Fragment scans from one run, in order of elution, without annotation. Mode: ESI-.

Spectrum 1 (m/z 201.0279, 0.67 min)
113.0450[227],
133.0136[193],
157.0358[999]

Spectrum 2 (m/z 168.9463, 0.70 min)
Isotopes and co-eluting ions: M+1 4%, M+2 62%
168.9444[999]

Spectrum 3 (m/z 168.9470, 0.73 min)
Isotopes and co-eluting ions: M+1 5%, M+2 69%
168.9479[999]

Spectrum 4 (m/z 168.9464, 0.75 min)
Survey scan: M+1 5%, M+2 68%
168.9456[999]

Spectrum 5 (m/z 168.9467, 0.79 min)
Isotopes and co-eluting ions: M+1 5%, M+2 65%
109.9331[749],
168.9439[999]

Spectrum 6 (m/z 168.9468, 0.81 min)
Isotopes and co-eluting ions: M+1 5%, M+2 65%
168.9441[999]

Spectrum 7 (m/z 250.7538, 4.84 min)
122.9174[999]

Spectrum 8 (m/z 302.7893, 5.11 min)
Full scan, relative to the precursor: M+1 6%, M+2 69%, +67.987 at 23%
100.9827[243],
230.8045[999],
232.8032[216],
302.7878[207]

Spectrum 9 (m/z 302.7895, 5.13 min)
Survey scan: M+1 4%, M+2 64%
230.8043[999],
232.8033[458]

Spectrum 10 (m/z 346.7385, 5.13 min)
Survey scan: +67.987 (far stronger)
126.9046[342],
274.7535[999],
276.7506[259]

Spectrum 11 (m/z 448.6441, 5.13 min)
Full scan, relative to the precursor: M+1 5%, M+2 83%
126.9051[999]

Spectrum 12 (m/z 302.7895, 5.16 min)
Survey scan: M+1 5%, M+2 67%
230.8040[999],
231.8064[95],
232.8026[238]

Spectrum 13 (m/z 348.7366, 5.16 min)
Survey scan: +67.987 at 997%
276.7504[999],
278.7519[230]

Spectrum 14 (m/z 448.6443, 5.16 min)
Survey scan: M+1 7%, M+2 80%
288.7929[999]

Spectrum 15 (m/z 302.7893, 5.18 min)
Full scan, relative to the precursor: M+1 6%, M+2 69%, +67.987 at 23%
230.8043[999],
232.7972[91],
232.8060[114]

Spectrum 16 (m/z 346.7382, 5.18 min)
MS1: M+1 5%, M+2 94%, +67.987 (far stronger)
126.9049[194],
274.7531[999],
276.7517[398],
346.7376[194]

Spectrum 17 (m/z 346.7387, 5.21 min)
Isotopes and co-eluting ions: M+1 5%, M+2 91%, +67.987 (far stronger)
188.3550[103],
274.7540[999],
276.7534[260],
346.7382[107]

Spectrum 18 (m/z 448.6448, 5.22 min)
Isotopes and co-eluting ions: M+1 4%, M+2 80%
182.8268[999]

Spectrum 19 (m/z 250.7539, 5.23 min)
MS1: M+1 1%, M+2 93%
188.9378[999]

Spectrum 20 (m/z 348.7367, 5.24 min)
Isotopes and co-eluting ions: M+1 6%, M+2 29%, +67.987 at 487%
126.9066[115],
274.7527[139],
275.7586[115],
276.7520[999],
277.7598[86],
278.7503[135],
348.7365[110]

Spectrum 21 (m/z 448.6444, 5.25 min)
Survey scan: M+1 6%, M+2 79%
126.9059[999]

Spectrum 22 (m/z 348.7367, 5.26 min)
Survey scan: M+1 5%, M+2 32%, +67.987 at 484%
126.9044[339],
276.7518[999]

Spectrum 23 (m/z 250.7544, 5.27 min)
188.9392[999]

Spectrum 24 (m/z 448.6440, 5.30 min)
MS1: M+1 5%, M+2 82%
126.9054[999]

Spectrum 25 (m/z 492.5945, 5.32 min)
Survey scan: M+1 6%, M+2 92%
126.9048[999]

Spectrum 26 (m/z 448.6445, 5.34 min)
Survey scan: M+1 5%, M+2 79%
286.8099[999]

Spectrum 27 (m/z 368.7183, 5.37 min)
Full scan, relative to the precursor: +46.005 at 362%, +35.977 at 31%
288.7914[775],
333.8871[999]

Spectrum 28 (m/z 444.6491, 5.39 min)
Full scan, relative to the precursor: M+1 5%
286.8093[999]

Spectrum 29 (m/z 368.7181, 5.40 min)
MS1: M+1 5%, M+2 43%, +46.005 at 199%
126.9053[999]

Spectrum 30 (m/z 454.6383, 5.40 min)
126.9055[999]

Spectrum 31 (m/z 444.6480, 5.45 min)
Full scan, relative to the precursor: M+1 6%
158.8437[999]

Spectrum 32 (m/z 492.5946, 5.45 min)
126.9054[999]

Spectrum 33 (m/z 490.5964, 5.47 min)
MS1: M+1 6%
126.9035[999]

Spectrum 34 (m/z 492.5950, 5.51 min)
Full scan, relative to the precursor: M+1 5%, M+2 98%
126.9040[999],
240.8301[348],
242.8315[285],
248.7560[227],
250.7531[270],
252.7569[217]

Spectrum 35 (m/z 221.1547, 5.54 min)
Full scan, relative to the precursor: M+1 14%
220.1482[703],
221.1540[999]

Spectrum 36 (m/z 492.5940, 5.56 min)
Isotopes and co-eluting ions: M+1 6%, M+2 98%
126.9054[478],
135.0818[207],
212.9256[255],
236.1013[244],
240.8334[287],
248.7557[218],
250.7538[973],
252.7503[999],
386.8540[207]

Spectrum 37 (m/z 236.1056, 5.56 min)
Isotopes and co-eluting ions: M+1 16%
192.1172[999]

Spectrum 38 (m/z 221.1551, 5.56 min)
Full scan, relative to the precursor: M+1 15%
220.1456[904],
221.1529[999]

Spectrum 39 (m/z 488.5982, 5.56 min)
238.8326[999]

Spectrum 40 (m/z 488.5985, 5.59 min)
250.7525[999]

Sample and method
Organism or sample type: Asparagopsis taxiformis
Mass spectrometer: Bruker timsTOF
Sample: material: gametophyte thalli; extract: crude extract; time: Summer; sampling year: 2021; site: Bat galim
Project: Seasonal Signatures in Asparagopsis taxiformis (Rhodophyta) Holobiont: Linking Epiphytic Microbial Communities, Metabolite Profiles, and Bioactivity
